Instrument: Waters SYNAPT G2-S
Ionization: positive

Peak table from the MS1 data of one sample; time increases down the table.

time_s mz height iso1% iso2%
827 236.149 1.1e3 - -
827 401.119 8.2e2 - -
827 313.139 4.9e2 - -
827 471.181 4.8e2 - -
828 126.055 1.3e3 - -
828 283.128 8.9e2 - -
828 487.159 5.5e2 - -
830 212.237 4.8e2 - -
830 255.133 4.6e2 - -
831 254.102 1.7e3 - -
831 117.102 1.3e3 - -
831 136.062 5.9e2 - -
832 172.152 1.2e3 - -
832 326.379 4.3e2 - -
832 170.081 4.1e2 - -
835 189.179 1.3e3 - -
835 156.065 5.9e2 - -
836 801.250 3.9e2 - -
837 688.198 8.0e2 37 -
837 423.198 4.5e2 - -
837 212.092 4.1e2 - -
838 227.109 4.2e2 - -
838 838.233 3.9e2 - -
839 487.505 1.4e3 - -
839 388.393 7.1e2 - -
842 779.149 4.7e2 - -
848 516.540 6.8e2 - -
848 837.224 4.3e2 - -
850 429.087 5.7e2 - -
850 422.472 4.8e2 - -
851 266.998 4.7e2 - -
852 268.978 4.4e2 - -
853 342.016 4.7e2 - -
854 503.106 4.9e2 - -
855 542.563 5.0e2 - -
857 415.035 1.1e3 - -
859 281.050 1.7e3 28 -
859 266.999 4.3e2 - -
859 836.252 4.0e2 - -
860 355.069 1.9e3 - -
860 341.017 1.4e3 - -
860 570.595 1.2e3 37 -
860 326.965 6.0e2 - -
861 808.735 4.1e2 - -
862 796.734 5.0e2 39 -
862 357.067 4.9e2 - -
863 221.085 4.2e2 - -
864 834.753 4.1e2 - -
866 843.676 4.2e2 - -
866 810.749 4.0e2 - -
867 522.595 1.0e3 41 -
867 822.751 5.8e2 - -
868 823.751 4.9e2 - -
869 207.032 6.4e2 - -
869 824.767 4.9e2 - -
869 417.035 4.0e2 - -
870 688.200 1.0e3 - -
871 836.768 4.5e2 64 -
876 810.755 4.3e2 - -
879 356.070 6.6e2 - -
880 357.066 4.7e2 - -
881 779.153 5.9e2 - -
881 282.052 4.4e2 - -
883 763.212 4.2e2 - -
885 439.170 4.8e2 - -
886 780.150 5.1e2 - -
889 523.598 4.2e2 - -
892 528.512 4.2e2 - -
894 194.154 5.1e2 - -
895 689.195 4.6e2 - -
897 613.181 1.4e3 - -
897 705.123 5.0e2 - -
900 503.101 4.2e2 - -
902 763.209 5.3e2 32 -
902 258.279 4.7e2 - -
902 706.129 4.1e2 - -
905 126.055 4.8e2 - -
906 552.635 5.2e2 - -
910 416.035 4.8e2 - -
915 194.155 4.0e2 - -
915 503.110 3.9e2 - -
917 835.237 2.2e3 - -
918 423.202 5.2e2 - -
921 837.243 4.2e2 - -
926 837.233 5.1e2 - -
926 357.071 4.0e2 - -
927 516.539 5.6e2 - -
927 781.151 5.0e2 - -
928 172.152 3.9e2 - -
929 763.217 5.6e2 - -
930 169.132 4.2e2 - -
935 688.204 1.1e3 - -
937 423.198 6.3e2 44 -
938 416.037 4.0e2 - -
940 169.133 6.0e2 - -
942 394.438 3.9e2 - -
944 799.245 4.5e2 - -
946 689.196 4.2e2 - -
946 706.139 3.9e2 - -
947 212.237 5.0e2 - -
948 207.032 4.9e2 - -
950 357.067 4.0e2 - -
954 488.510 3.9e2 - -
955 763.219 4.4e2 - -
956 688.210 4.1e2 - -
957 258.279 4.7e2 26 -
957 530.526 4.3e2 - -
959 538.166 4.7e2 - -
961 779.148 9.3e2 - -
966 631.111 4.9e2 36 34
966 266.997 4.0e2 - -
974 762.217 1.4e3 - -
974 801.243 4.4e2 - -
975 279.093 8.0e2 30 -
978 283.048 3.9e2 - -
981 335.342 4.9e2 - -
982 416.036 3.9e2 - -
984 356.070 7.0e2 - -
984 429.083 4.3e2 - -
984 209.154 3.9e2 - -
985 613.181 1.8e3 - -
985 366.408 4.3e2 32 -
986 305.303 2.2e3 10 -
986 376.356 5.2e2 - -
986 240.232 4.3e2 - -
986 422.471 4.1e2 - -
987 172.152 4.4e2 - -
988 689.201 4.9e2 43 -
991 269.303 7.1e2 - -
991 182.190 4.1e2 - -
992 503.105 5.7e2 - -
993 836.237 9.7e2 - -
993 124.087 6.8e2 - -
994 530.530 4.8e2 - -
995 688.198 1.4e3 - -
995 836.226 6.5e2 - -
996 801.239 3.9e2 - -
998 133.064 4.4e2 - -
999 799.251 6.8e2 - -
999 342.019 4.2e2 - -
1002 415.035 9.9e2 - -
1002 763.217 5.5e2 - -
1003 536.163 2.1e3 52 -
1003 614.178 7.8e2 - -
1003 226.180 6.0e2 - -
1004 285.334 8.7e2 - -
1005 189.178 6.8e2 - -
1006 181.170 4.9e2 - -
1006 429.088 4.3e2 - -
1007 538.162 9.8e2 - -
1007 837.233 5.5e2 - -
1007 258.279 4.8e2 - -
1007 363.373 4.2e2 - -
1008 326.378 8.3e2 21 -
1008 528.508 5.8e2 - -
1009 460.477 4.9e2 - -
1010 208.169 1.6e3 16 -
1010 762.204 5.6e2 - -
1010 570.595 5.6e2 - -
1010 708.125 5.0e2 - -
1011 632.112 5.0e2 - -
1011 139.915 4.2e2 - -
1011 502.496 3.9e2 - -
1012 194.154 6.3e2 - -
1012 189.180 4.7e2 - -
1012 126.055 4.0e2 - -
1013 130.159 9.4e2 - -
1013 500.483 4.0e2 - -
1014 707.128 1.1e3 - -
1014 401.216 5.4e2 - -
1014 209.154 5.1e2 - -
1014 689.200 4.9e2 - -
1015 799.243 1.1e3 - -
1015 389.395 6.3e2 - -
1015 402.408 5.6e2 - -
1016 633.107 5.0e2 - -
1016 539.160 4.0e2 40 -
1016 763.204 3.9e2 - -
1023 230.248 9.1e2 - -
1023 782.147 7.1e2 - -
1023 632.105 4.9e2 - -
1024 781.155 5.2e2 - -
1024 762.226 4.9e2 - -
1026 522.597 5.2e2 - -
1027 282.051 5.3e2 - -
1029 402.412 4.6e2 - -
1032 836.243 5.1e2 - -
1034 124.024 4.7e2 - -
1034 633.115 4.3e2 - -
1037 801.253 5.9e2 - -
1038 782.153 5.8e2 - -
1038 209.153 4.3e2 - -
1039 570.596 5.4e2 - -
1042 111.092 4.9e2 - -
1045 780.150 1.5e3 - -
1051 799.247 1.8e3 - -
1052 762.225 5.3e2 - -
1054 801.246 1.4e3 - -
1055 631.111 9.7e2 - -
1058 835.244 1.1e3 - -
1059 633.110 5.3e2 - -
1063 178.874 5.5e2 - -
1064 160.902 8.4e2 - -
1069 836.229 5.2e2 - -
1073 528.508 4.1e2 - -
1074 800.247 1.5e3 - -
1076 538.167 4.8e2 37 -
1080 706.131 1.6e3 - -
1083 551.631 1.0e3 - -
1091 687.200 1.4e3 - -
1091 799.237 5.2e2 - -
1092 762.212 5.3e2 - -
1092 709.128 4.6e2 52 -
1093 129.138 4.6e2 - -
1094 363.372 4.4e2 - -
1097 439.172 9.0e2 - -
1097 285.334 8.5e2 - -
1097 538.164 4.8e2 - -
1098 139.914 5.9e2 - -
1100 129.139 5.0e2 - -
1101 212.236 4.7e2 - -
1103 707.129 1.3e3 - -
1106 136.940 5.1e2 - -
1110 779.150 2.3e3 76 -
1110 326.378 7.7e2 - -
1113 631.118 5.1e2 - -
1115 763.220 4.2e2 - -
1116 782.148 7.6e2 71 -
1117 112.112 5.7e2 - -
1117 614.183 4.5e2 - -
1117 528.513 4.2e2 - -
1118 708.129 7.2e2 - -
1118 800.234 6.0e2 - -
1118 709.121 4.7e2 50 -
1119 341.017 6.2e2 - -
1122 802.242 7.2e2 - -
1122 114.893 4.6e2 - -
1123 781.148 1.7e3 - -
1123 278.952 6.9e2 - -
1125 129.139 4.6e2 - -
1128 613.189 3.9e2 - -
1129 688.192 4.4e2 - -
1133 101.008 5.3e2 - -
1134 146.165 5.1e2 - -
1134 212.239 4.5e2 - -
1134 143.039 4.0e2 - -
1136 801.233 3.9e2 - -
1139 356.068 4.6e2 - -
1140 835.238 1.3e3 - -
1140 528.516 4.2e2 48 -
1141 439.175 5.6e2 - -
1142 782.149 6.2e2 42 -
1142 226.010 4.3e2 - -
1147 225.009 1.0e3 - -
1147 279.091 5.9e2 - -
1148 144.032 7.4e2 - -
1148 114.893 4.5e2 - -
1150 111.092 4.8e2 - -
1151 126.022 9.8e2 - -
1152 801.256 6.5e2 - -
1152 112.112 4.0e2 - -
1158 707.137 6.3e2 - -
1158 194.154 4.6e2 - -
1160 785.230 5.0e2 - -
1161 125.025 1.0e3 - -
1164 227.007 4.0e2 - -
1169 322.989 4.4e2 - -
1170 799.246 1.6e3 - -
1170 242.985 5.9e2 - -
1171 401.216 5.1e2 - -
1171 341.017 4.5e2 - -
1172 800.232 4.6e2 - -
1173 262.980 4.6e2 - -
1174 241.988 6.3e2 - -
1174 802.237 4.4e2 - -
1175 614.179 4.1e2 - -
1179 780.150 1.2e3 - -
1183 613.171 4.0e2 - -
1184 528.510 4.2e2 - -
1188 687.199 1.5e3 21 -
1193 226.010 4.1e2 - -
1195 100.076 6.7e2 - -
1196 551.633 8.4e2 - -
1196 802.242 5.2e2 - -
1196 762.223 4.2e2 - -
1201 356.069 4.5e2 - -
1202 326.377 8.0e2 32 -
1202 762.215 7.1e2 - -
1202 389.396 4.8e2 - -
1203 707.132 7.0e2 - -
1205 322.991 4.7e2 - -
1214 140.002 1.7e3 - -
1215 436.941 4.1e2 - -
1217 528.511 4.1e2 - -
1218 158.012 1.0e3 - -
1219 341.017 5.6e2 - -
1220 785.236 4.1e2 - -
1222 707.133 7.4e2 - -
1222 322.988 4.6e2 - -
1222 104.992 4.2e2 - -
1222 360.957 3.9e2 - -
1225 338.967 6.8e2 - -
1227 278.953 4.0e2 - -
1231 835.240 9.3e2 - -
1235 159.008 1.3e3 - -
1240 708.129 4.8e2 - -
1246 780.148 1.0e3 - -
1246 802.239 4.5e2 - -
1248 376.931 4.3e2 - -
1252 762.217 8.6e2 - -
1254 570.589 4.1e2 - -
1254 338.969 4.1e2 - -
1257 800.252 6.8e2 - -
1257 516.540 5.8e2 - -
1258 402.408 5.2e2 - -
1258 125.026 4.8e2 - -
1259 101.008 4.5e2 - -
1261 835.224 4.8e2 - -
1265 422.471 4.2e2 - -
1268 279.093 6.8e2 26 -
1271 761.220 1.5e3 - -
1276 687.201 1.3e3 - -
1276 294.929 4.2e2 - -
1278 614.176 5.3e2 - -
1279 688.202 6.6e2 - -
1281 707.127 8.9e2 - -
1281 133.063 4.2e2 - -
1283 802.247 4.9e2 - -
1286 762.214 8.4e2 - -
1287 781.146 1.0e3 - -
1287 708.128 4.0e2 - -
1292 688.196 7.9e2 - -
1292 836.235 7.3e2 - -
1295 389.396 5.3e2 - -
1296 613.180 6.6e2 - -
1296 780.137 4.9e2 - -
1297 782.153 5.4e2 - -
1298 401.215 5.0e2 - -
1301 785.230 4.3e2 - -
1303 835.237 1.2e3 - -
1303 802.238 4.9e2 - -
1303 631.111 4.3e2 - -
1306 402.410 4.6e2 - -
1309 833.241 2.1e3 - -
1310 782.146 5.5e2 - -
1312 799.236 7.1e2 - -
1315 212.237 4.4e2 - -
1319 422.470 4.9e2 - -
1321 226.180 3.9e2 - -
1324 537.163 6.9e2 - -
1325 835.245 7.9e2 - -
1330 537.170 4.3e2 - -
1331 570.594 5.6e2 - -
1341 139.914 4.8e2 - -
1341 836.246 4.7e2 - -
1343 415.035 5.7e2 - -
1343 801.234 5.3e2 - -
1350 401.215 4.1e2 - -
1353 836.232 6.7e2 31 -
1354 570.597 4.2e2 - -
1356 613.181 7.7e2 - -
1356 780.160 4.8e2 - -
1357 762.222 6.6e2 - -
1357 522.595 4.5e2 - -
1358 688.197 6.5e2 - -
1360 800.246 1.2e3 - -
1365 801.253 6.8e2 - -
1365 528.512 4.8e2 - -
1366 761.217 1.6e3 - -
1367 111.091 3.9e2 - -
1374 279.091 6.7e2 - -
1375 389.397 5.6e2 - -
1375 570.592 3.9e2 - -
1377 613.184 4.7e2 - -
1379 785.227 4.4e2 - -
1380 781.147 1.1e3 - -
1386 800.246 1.1e3 - -
1386 114.893 4.2e2 - -
1387 338.967 4.0e2 - -
1389 707.120 4.8e2 - -
1389 194.154 4.5e2 - -
1389 538.162 4.3e2 - -
1389 782.154 4.0e2 - -
1390 706.136 8.0e2 - -
1391 423.197 4.1e2 - -
1392 802.244 4.8e2 - -
1394 139.915 4.8e2 - -
1396 530.529 4.0e2 - -
1397 707.128 9.1e2 - -
1397 802.245 6.6e2 - -
1398 687.191 7.3e2 - -
1399 688.193 6.3e2 - -
1399 176.875 4.6e2 - -
1400 799.245 1.7e3 - -
1400 366.410 4.0e2 40 -
1401 801.245 1.0e3 - -
1403 279.095 5.5e2 - -
1406 613.186 4.7e2 - -
1407 528.512 4.7e2 - -
1407 356.069 4.2e2 - -
